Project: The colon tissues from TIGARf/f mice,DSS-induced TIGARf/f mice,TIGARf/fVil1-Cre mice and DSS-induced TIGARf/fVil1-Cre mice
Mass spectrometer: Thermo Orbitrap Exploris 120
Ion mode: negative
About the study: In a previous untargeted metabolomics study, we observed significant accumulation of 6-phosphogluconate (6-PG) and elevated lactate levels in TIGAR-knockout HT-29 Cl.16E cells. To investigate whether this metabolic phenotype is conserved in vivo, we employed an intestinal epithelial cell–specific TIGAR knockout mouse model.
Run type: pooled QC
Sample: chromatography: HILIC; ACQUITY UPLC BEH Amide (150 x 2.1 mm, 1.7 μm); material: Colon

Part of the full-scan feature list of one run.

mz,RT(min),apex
240.0777,1.18,3.2e5
313.2749,1.18,2.9e5
333.2047,1.18,2.6e5
290.0896,1.18,2.4e5
295.1040,1.18,2.2e5
397.2218,1.18,2.1e5
173.0720,1.18,2.0e5
187.0975,1.18,1.6e5
505.4237,1.19,6.6e5
381.1848,1.19,6.0e5
171.1026,1.19,4.3e5
163.0183,1.19,2.9e5
155.0098,1.19,2.8e5
237.0798,1.19,2.4e5
183.0563,1.19,2.3e5
359.2367,1.19,1.7e5
361.1322,1.19,1.2e6
587.4273,1.19,3.7e5
442.1386,1.19,3.0e5
321.1741,1.19,2.9e5
236.0820,1.19,2.3e5
169.1234,1.19,1.9e5
223.1340,1.19,1.8e5
379.1426,1.19,1.8e5
443.1382,1.19,1.6e5
312.1802,1.19,7.5e5
477.3922,1.19,7.4e5
292.1895,1.19,6.8e5
165.0669,1.19,6.6e5
166.0146,1.19,5.4e5
473.2107,1.19,4.3e5
559.3956,1.19,4.1e5
323.1898,1.19,3.1e5
255.0663,1.19,2.7e5
285.1604,1.19,2.6e5
385.1899,1.19,2.3e5
403.1638,1.19,1.8e5
394.1822,1.19,1.8e5
201.9061,1.19,1.5e5
328.1543,1.19,1.4e5
138.0197,1.20,3.5e5
118.9269,1.20,1.7e5
555.2137,1.20,1.6e5
489.1857,1.20,1.4e5
407.1861,1.20,1.4e5
311.2592,1.20,1.2e6
319.2278,1.20,3.2e5
259.0725,1.20,2.6e5
337.0389,1.20,1.4e5
307.1900,1.21,1.0e6
154.0510,1.21,1.9e5
172.9579,1.21,1.5e5
333.0075,1.21,1.1e6
115.0401,1.21,6.2e5
295.1891,1.21,5.6e5
172.0404,1.21,2.9e5
369.3368,1.21,2.5e5
735.3044,1.21,1.8e5
72.5896,1.21,1.4e5
379.2461,1.22,5.2e5
331.1891,1.22,4.7e5
519.3690,1.22,4.3e5
298.0357,1.22,3.7e5
387.0255,1.22,3.4e5
429.1916,1.22,3.0e5
454.2920,1.22,2.4e5
299.0265,1.22,2.3e5
239.0323,1.22,1.8e5
217.0170,1.22,1.8e5
305.1735,1.22,6.8e5
285.0993,1.22,2.5e5
439.3175,1.22,2.3e5
369.2754,1.22,2.2e5
343.2274,1.22,1.4e5
353.3055,1.22,1.4e5
481.2988,1.23,2.1e5
275.1687,1.23,1.5e5
201.0669,1.23,1.0e6
264.1581,1.24,2.6e5
355.3211,1.24,1.8e5
317.9902,1.24,1.5e5
363.1759,1.24,6.7e5
284.1479,1.24,4.2e5
283.2279,1.24,2.8e5
247.1703,1.24,2.7e5
297.1471,1.24,2.6e5
357.1589,1.24,1.8e5
527.1827,1.24,1.8e5
341.1788,1.24,1.7e5
257.1295,1.24,1.4e5
84.9512,1.25,5.3e5
491.3373,1.25,4.4e5
483.3141,1.25,2.8e5
215.0463,1.25,1.5e5
168.0302,1.25,1.5e5
445.1860,1.25,6.3e5
317.1904,1.25,4.6e5
341.3055,1.25,3.9e5
290.1795,1.25,2.5e5
347.2585,1.26,8.9e5
223.0200,1.26,4.4e5
149.0609,1.26,3.9e5
429.2617,1.26,1.5e5
197.1547,1.26,1.1e6
305.2123,1.26,1.0e6
345.2041,1.26,9.6e5
160.0405,1.26,5.5e5
405.2258,1.26,4.8e5
119.9470,1.26,3.3e5
427.2076,1.26,2.7e5
279.1579,1.26,2.2e5
408.2006,1.26,2.1e5
397.2567,1.26,1.5e5
351.2148,1.27,5.9e5
315.2541,1.27,4.5e5
211.1704,1.27,3.5e5
396.2667,1.27,3.3e5
361.1997,1.27,1.8e5
267.1578,1.27,7.5e5
207.0121,1.27,3.9e5
299.1324,1.27,3.1e5
349.1600,1.27,1.4e5
327.1632,1.27,1.4e5
178.9954,1.27,9.5e5
151.9846,1.27,5.1e5
315.1368,1.27,4.6e5
180.0304,1.27,3.3e5
533.3848,1.27,2.2e5
381.1654,1.28,1.2e6
299.1628,1.28,1.1e6
225.1108,1.28,6.5e5
362.1579,1.28,4.4e5
397.1394,1.28,3.8e5
577.3511,1.28,2.6e5
463.1686,1.28,1.7e5
335.1380,1.28,1.7e5
301.1292,1.28,1.5e5
217.0617,1.28,2.0e5
478.3650,1.28,1.7e5
190.8592,1.28,1.4e5
305.0231,1.29,6.2e5
223.1703,1.29,4.8e5
227.0938,1.29,3.4e5
313.2749,1.29,1.1e6
323.2593,1.29,5.6e5
362.1715,1.29,3.8e5
225.9267,1.29,2.9e5
308.1902,1.29,2.6e5
267.1238,1.29,2.4e5
395.2772,1.29,1.7e5
469.0289,1.29,1.5e5
495.3807,1.30,4.2e5
231.9435,1.30,3.6e5
255.1965,1.30,2.7e5
301.2173,1.30,2.3e5
275.0674,1.30,2.2e5
253.2173,1.30,1.1e6
143.9915,1.30,6.0e5
262.1482,1.30,5.8e5
289.1592,1.30,5.7e5
149.0096,1.30,3.2e5
335.2206,1.30,2.3e5
417.1478,1.30,2.2e5
435.3590,1.30,1.7e5
321.2437,1.31,8.9e5
167.0201,1.31,6.4e5
198.9042,1.31,4.2e5
335.1462,1.31,3.2e5
248.0676,1.31,2.7e5
256.1167,1.31,1.9e5
403.2468,1.31,1.7e5
261.0880,1.31,1.6e5
329.1283,1.31,1.4e5
472.3465,1.31,7.7e5
244.8971,1.31,5.7e5
381.2619,1.31,3.9e5
345.2430,1.31,3.7e5
178.0509,1.31,3.2e5
275.2017,1.31,1.8e5
124.9914,1.31,1.6e5
159.0564,1.32,9.4e5
189.0669,1.32,7.3e5
369.2254,1.32,3.7e5
224.1656,1.32,2.6e5
151.0513,1.32,2.3e5
170.8332,1.32,1.9e5
629.5147,1.32,1.9e5
287.2228,1.32,6.7e5
446.3308,1.32,5.0e5
307.2279,1.32,4.3e5
96.1673,1.32,3.6e5
458.3307,1.32,1.8e5
352.2160,1.32,1.8e5
309.2056,1.32,1.6e5
401.2307,1.33,1.1e6
343.2273,1.33,8.1e5
466.2991,1.33,3.4e5
733.4814,1.33,2.5e5
436.2531,1.33,2.4e5
483.2343,1.33,2.0e5
